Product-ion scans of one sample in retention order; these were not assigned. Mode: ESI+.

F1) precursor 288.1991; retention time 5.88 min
strong (>30%): 175.064 286.183 288.200
medium (5-30%): 172.076 174.056 186.057 188.073 189.076
weak (<5%): 244.967 260.921

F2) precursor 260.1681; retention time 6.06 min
strong (>30%): 175.064 260.169
medium (5-30%): 146.059 147.068 159.062 162.059 183.031 187.080 198.100 214.130

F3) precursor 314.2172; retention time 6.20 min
strong (>30%): 314.216
medium (5-30%): 81.034 97.102 99.046 127.041 175.064 188.072 189.072 267.103 296.324

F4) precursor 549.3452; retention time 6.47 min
strong (>30%): 489.317 549.344
medium (5-30%): 225.071 226.081 298.344 377.193 434.255 437.212 490.322 546.375

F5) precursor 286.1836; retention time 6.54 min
strong (>30%): 175.063 186.057 286.184
medium (5-30%): 146.066 159.062 162.059 187.061 188.072 203.092 284.302

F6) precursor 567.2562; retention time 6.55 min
strong (>30%): 294.065
medium (5-30%): 121.099 181.156 265.253 295.066 567.253
weak (<5%): 199.043 247.237 282.277 328.348

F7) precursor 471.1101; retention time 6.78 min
strong (>30%): 172.116
medium (5-30%): 116.056 152.035 163.082 175.062 201.152 245.115 286.042 294.141 381.158

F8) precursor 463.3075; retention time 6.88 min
strong (>30%): 234.164 351.185 352.185 407.228
medium (5-30%): 149.133 361.192 421.299 425.341 442.264 442.452

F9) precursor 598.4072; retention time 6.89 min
strong (>30%): 286.183 596.295 598.406
medium (5-30%): 153.066 166.083 177.162 238.101 282.143 355.137 417.201

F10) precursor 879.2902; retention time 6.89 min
strong (>30%): 172.118 471.106 473.102
medium (5-30%): 116.053 173.119 268.020 286.036 472.104 474.099
weak (<5%): 474.423

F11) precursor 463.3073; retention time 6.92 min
strong (>30%): 463.304
medium (5-30%): 166.173 239.046 289.253 351.182 353.217 357.917 407.231 408.238 461.202

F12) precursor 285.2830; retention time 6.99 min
strong (>30%): 147.070 175.065 186.057 187.062
medium (5-30%): 146.063 159.070 184.082 188.074 201.076 202.083

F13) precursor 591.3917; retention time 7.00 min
strong (>30%): 591.392
medium (5-30%): 102.089 341.082 343.063 376.310 479.263 480.259 571.470 588.416 588.543

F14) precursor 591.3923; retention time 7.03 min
strong (>30%): 591.387
medium (5-30%): 260.170 286.177 317.139 479.271 480.268
weak (<5%): 107.049 349.134 584.711 588.401

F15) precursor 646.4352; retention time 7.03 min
strong (>30%): 223.101 262.148 280.155 644.416 646.428
medium (5-30%): 234.152 302.133 305.165 320.143 414.258

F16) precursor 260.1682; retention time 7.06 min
strong (>30%): 175.064 260.168
medium (5-30%): 146.064 147.068 159.066 176.069 186.090 188.071 189.080
weak (<5%): 172.084

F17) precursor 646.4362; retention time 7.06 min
strong (>30%): 280.158 474.289 646.427
medium (5-30%): 216.143 223.096 262.145 281.149 475.286 586.404 644.422

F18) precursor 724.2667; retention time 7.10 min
strong (>30%): 683.236 684.230 685.233
medium (5-30%): 241.192 413.265 415.107 667.196 668.198 669.208 686.236

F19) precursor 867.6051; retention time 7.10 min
strong (>30%): 474.356 477.319
medium (5-30%): 171.065 365.192 413.265 475.358 478.325
weak (<5%): 472.346 476.367 479.333

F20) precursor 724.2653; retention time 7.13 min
strong (>30%): 683.233 684.238 685.231
medium (5-30%): 333.043 359.040 415.103 627.166 667.202 668.185 686.229

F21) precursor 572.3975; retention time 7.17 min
strong (>30%): 572.392
medium (5-30%): 202.123 220.132 230.113 248.132 266.140 400.246 460.265 512.369 513.375

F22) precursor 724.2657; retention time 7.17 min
strong (>30%): 683.233 684.237 685.232
medium (5-30%): 260.168 338.344 417.089 585.495 667.182 668.202 686.231

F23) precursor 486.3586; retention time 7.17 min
strong (>30%): 374.232 486.354
medium (5-30%): 262.112 375.230
weak (<5%): 118.067 172.117 191.049 229.042 314.216 453.746

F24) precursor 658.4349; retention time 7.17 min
strong (>30%): 246.151 292.158 658.430
medium (5-30%): 145.069 270.183 274.146 426.261 486.292 538.392 598.405

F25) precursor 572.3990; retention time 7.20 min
strong (>30%): 572.393
medium (5-30%): 202.124 248.128 249.129 266.141 317.168 400.248 460.267 512.369 513.372

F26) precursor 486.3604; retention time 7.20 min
strong (>30%): 374.229 486.355
medium (5-30%): 262.103 375.232
weak (<5%): 167.103 244.093 244.217 317.113 483.368 484.445

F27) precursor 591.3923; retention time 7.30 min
strong (>30%): 213.078 591.385
medium (5-30%): 211.063 285.129 333.204 419.235 459.315 479.264 481.281 589.412

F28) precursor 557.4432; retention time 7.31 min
strong (>30%): 557.438
medium (5-30%): 212.082 246.144 260.155 288.198 302.164 383.214 417.475 495.363 554.364

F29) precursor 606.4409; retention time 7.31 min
strong (>30%): 322.165 323.162
medium (5-30%): 270.194 272.196 276.161 277.158 294.163 304.150 388.271 434.296

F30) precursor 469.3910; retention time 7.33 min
strong (>30%): 172.117
medium (5-30%): 116.049 240.160 242.110 243.203 266.103 268.103 269.252 286.040 428.300

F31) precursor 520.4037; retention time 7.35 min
strong (>30%): 250.144
medium (5-30%): 149.104 191.108 209.115 232.133 251.157 278.142 296.154 408.273 520.399

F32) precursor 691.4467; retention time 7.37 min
strong (>30%): 251.092 269.102 691.439
medium (5-30%): 205.089 233.083 325.164 631.417 632.420 688.478 689.489

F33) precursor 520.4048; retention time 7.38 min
strong (>30%): 250.144
medium (5-30%): 181.120 191.106 209.117 232.132 255.114 278.140 296.147 408.281 520.406

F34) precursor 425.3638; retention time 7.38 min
strong (>30%): 423.325
medium (5-30%): 408.296
weak (<5%): 100.114 219.166 258.034 306.868 351.231 407.305 422.306

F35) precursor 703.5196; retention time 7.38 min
strong (>30%): 122.096 276.157 322.158 349.143 434.283 461.256 479.273 591.386 592.387 593.391

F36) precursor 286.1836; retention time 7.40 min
strong (>30%): 175.062 186.056 286.181
medium (5-30%): 146.063 147.065 174.052 188.071 189.078 200.073 202.090

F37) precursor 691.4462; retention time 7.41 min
strong (>30%): 205.085 251.094 691.443
medium (5-30%): 177.093 233.085 269.103 325.168 516.340 688.476 689.488

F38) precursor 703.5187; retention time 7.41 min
strong (>30%): 703.518
medium (5-30%): 181.044 256.128 320.136 367.129 479.262 591.392 592.393 700.469 701.484

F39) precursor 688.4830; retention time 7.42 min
strong (>30%): 251.095 688.478
medium (5-30%): 205.087 233.089 269.101 290.149 516.339 617.517 628.460 686.464

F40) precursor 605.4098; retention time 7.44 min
strong (>30%): 225.076 602.441 605.407
medium (5-30%): 161.062 179.071 189.062 207.067 545.386 546.377 603.448

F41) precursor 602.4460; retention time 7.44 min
strong (>30%): 225.079 602.439
medium (5-30%): 161.062 179.073 207.072 433.248 490.305 491.312 493.280 600.433

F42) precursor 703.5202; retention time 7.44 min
strong (>30%): 700.476 701.479 703.516
medium (5-30%): 228.141 292.151 302.140 320.151 321.157 528.333 591.385

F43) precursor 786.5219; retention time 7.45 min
strong (>30%): 300.161 346.165 786.519
medium (5-30%): 254.154 270.187 288.193 318.178 329.145 364.179 554.350

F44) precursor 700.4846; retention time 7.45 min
strong (>30%): 320.150 700.478
medium (5-30%): 228.133 253.072 274.147 292.159 302.140 588.348 640.464 641.453

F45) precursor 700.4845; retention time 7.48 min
strong (>30%): 256.135 320.148 700.477
medium (5-30%): 258.153 274.149 416.190 501.334 528.332 529.325 588.352

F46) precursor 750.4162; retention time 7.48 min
strong (>30%): 709.378 710.382 711.384
medium (5-30%): 88.113 167.070 432.307 655.321 693.339 709.559 712.372

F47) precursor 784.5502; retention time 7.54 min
strong (>30%): 122.098
medium (5-30%): 123.098 124.085 495.270 607.396
weak (<5%): 552.347 579.557 608.398 663.436

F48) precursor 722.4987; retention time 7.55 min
strong (>30%): 439.207 495.264 551.325 607.393 685.440
medium (5-30%): 383.135 440.206 496.262 552.330 686.442

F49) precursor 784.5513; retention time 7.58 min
strong (>30%): 122.099
medium (5-30%): 123.100 124.092 439.205 607.393 663.457
weak (<5%): 608.405

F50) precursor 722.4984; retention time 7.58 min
strong (>30%): 607.389 685.439
medium (5-30%): 383.142 439.203 495.264 496.270 551.330 552.338 608.399 686.439

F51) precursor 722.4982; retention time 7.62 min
strong (>30%): 495.271 685.447
medium (5-30%): 383.141 384.143 439.213 496.277 551.333 607.397 663.451 686.445

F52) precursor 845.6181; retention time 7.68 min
strong (>30%): 207.102 279.089 845.625
medium (5-30%): 235.097 280.097 297.103 561.342 673.462 842.650 843.663

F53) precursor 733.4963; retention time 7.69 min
strong (>30%): 279.089 297.096 733.494
medium (5-30%): 235.106 251.090 261.084 269.100 561.343 562.332 730.529

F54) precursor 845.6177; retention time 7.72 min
strong (>30%): 251.090 279.086 297.097 845.611
medium (5-30%): 217.086 561.346 673.454 785.587 842.649 843.653

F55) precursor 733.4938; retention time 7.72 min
strong (>30%): 733.485
medium (5-30%): 207.102 239.088 251.087 279.082 280.090 297.093 353.162 561.331 673.461

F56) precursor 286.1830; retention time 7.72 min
strong (>30%): 175.061 186.055 286.184
medium (5-30%): 184.077 187.052 188.072 189.072 199.060 226.099 284.209

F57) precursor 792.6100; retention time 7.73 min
strong (>30%): 130.161
medium (5-30%): 99.058 131.165 260.165 318.295 433.686 553.378 749.530
weak (<5%): 131.051 682.386

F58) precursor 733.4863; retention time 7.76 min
strong (>30%): 233.085 258.152 279.084 297.105 526.274 527.285 528.273
medium (5-30%): 294.151 477.326 620.316

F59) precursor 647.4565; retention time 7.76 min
strong (>30%): 423.194 535.323
medium (5-30%): 137.058 243.193 263.127 350.150 363.193 536.330 591.384 645.487

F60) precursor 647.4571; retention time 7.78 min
strong (>30%): 647.453
medium (5-30%): 286.143 423.203 535.324 536.325
weak (<5%): 193.064 213.078 304.154 425.207 645.487

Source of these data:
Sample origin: Pseudomonas aeruginosa
Acquired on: microTOF LC
Study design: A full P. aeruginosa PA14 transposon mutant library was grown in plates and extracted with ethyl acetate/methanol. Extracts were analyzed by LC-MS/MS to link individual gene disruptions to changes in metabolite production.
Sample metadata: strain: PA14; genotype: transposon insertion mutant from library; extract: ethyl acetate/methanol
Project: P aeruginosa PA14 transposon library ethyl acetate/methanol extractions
